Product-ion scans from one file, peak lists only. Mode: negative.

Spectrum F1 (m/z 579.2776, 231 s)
481.2997/100;
96.9601/8

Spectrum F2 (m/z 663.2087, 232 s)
196.8952/100;
178.8842/27

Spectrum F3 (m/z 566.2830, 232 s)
468.3075/100;
466.3079/13;
467.3051/9;
96.9600/6;
98.9561/5;
352.8155/4;
469.3078/4

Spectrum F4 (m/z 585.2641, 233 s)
465.3043/100;
96.9602/23;
466.3094/5;
585.2592/4

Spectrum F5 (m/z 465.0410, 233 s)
96.9601/100

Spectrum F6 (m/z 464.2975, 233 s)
96.9601/100

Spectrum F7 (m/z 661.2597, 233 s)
465.3049/100;
96.9697/15;
96.9600/12;
194.9008/6

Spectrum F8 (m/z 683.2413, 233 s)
465.3048/100;
585.2640/40;
96.9696/7;
466.3065/6;
548.6206/5;
419.2216/5;
357.9477/4

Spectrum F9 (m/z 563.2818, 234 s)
467.3065/100;
465.3048/10;
466.3084/9;
96.9601/8;
98.9559/5;
468.3071/5

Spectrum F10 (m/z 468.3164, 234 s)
98.9559/100;
96.9601/35;
98.9642/17;
352.8142/10;
334.8041/10

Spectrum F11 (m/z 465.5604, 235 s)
96.9602/100

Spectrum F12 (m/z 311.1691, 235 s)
311.1690/100;
291.1750/2;
97.7456/2;
50.5860/2;
86.4800/2;
121.4987/1;
56.1064/1;
58.0633/1;
54.5036/1;
72.7203/1

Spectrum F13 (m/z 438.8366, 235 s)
96.9694/100;
296.1251/76;
51.1142/66;
55.8025/55;
50.6241/55

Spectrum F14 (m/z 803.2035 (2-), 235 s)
465.3046/100;
585.2647/34;
705.2271/25;
1038.1050/10;
1309.2332/8;
1277.9464/7;
1066.8170/7;
537.0962/7;
628.6279/7;
897.2118/7

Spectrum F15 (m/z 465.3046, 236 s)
465.3048/100;
96.9601/32

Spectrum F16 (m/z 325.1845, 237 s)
325.1845/100;
91.3231/4;
54.5838/1;
108.7247/1;
146.4947/1;
83.2125/1;
66.3768/1;
65.9393/1;
60.2844/1

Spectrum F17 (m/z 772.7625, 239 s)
442.7999/100;
478.8304/64;
460.8170/60;
386.8909/38;
112.9155/35;
753.3178/34;
643.2736/34;
279.0970/32;
58.0161/28

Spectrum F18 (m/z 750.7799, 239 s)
456.8452/100;
420.8255/47;
96.9695/25;
438.8358/17;
433.0434/11

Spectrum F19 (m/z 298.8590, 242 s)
191.8103/100;
101.0665/94;
109.9918/92;
98.9879/77;
81.8721/73

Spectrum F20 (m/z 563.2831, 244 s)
465.3048/100;
96.9601/9;
466.3079/8

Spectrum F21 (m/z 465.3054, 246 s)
465.3047/100;
96.9601/28

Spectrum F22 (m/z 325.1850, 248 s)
325.1845/100;
197.8719/1;
102.0633/1;
200.8810/1;
53.9687/1

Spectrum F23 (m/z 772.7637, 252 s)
442.8088/100;
460.8180/78;
522.7787/28;
701.4697/25;
96.9698/25;
609.1276/22;
544.4822/21;
188.2176/20;
129.1080/20;
592.1666/19

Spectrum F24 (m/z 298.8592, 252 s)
148.9933/100;
77.0338/87;
135.1153/87

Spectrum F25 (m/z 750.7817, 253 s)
456.8430/100;
420.8231/42;
438.8347/27;
216.9279/24;
96.9698/22;
194.9466/18;
375.9279/17;
739.5849/13;
167.8828/12;
75.1081/10

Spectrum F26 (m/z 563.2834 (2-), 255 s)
465.3045/100;
466.3073/6;
91.3170/6;
96.9601/4

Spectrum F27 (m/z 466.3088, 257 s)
466.3079/100;
96.9599/24;
350.8138/9;
332.8044/7;
287.0784/5;
206.0544/4;
115.9504/4;
79.9144/4;
88.8749/3

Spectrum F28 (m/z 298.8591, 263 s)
110.2267/100;
67.4170/99;
232.6994/97;
123.3482/95

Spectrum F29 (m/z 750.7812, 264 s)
456.8456/100;
420.8244/58;
96.9698/28;
438.8322/28;
216.9284/19;
176.9365/19;
493.7122/18;
247.3046/17;
402.8159/17;
339.4200/16

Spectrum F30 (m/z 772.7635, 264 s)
460.8203/100;
442.8081/99;
96.9695/54;
534.1977/52;
379.0417/51;
511.9913/50;
312.2034/46;
368.2327/45;
78.9598/43

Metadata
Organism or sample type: Homo sapiens
MS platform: Thermo Q Exactive Orbitrap
This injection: extract: butanol-methanol (1:1); strain: LNCaP AI; method: negative polarity, reversed-phase C18; material: LNCaP AI cells; chromatography: Reversed phase; Acquity CSH C18 (100 x 2.1mm, 1.7um)
Project: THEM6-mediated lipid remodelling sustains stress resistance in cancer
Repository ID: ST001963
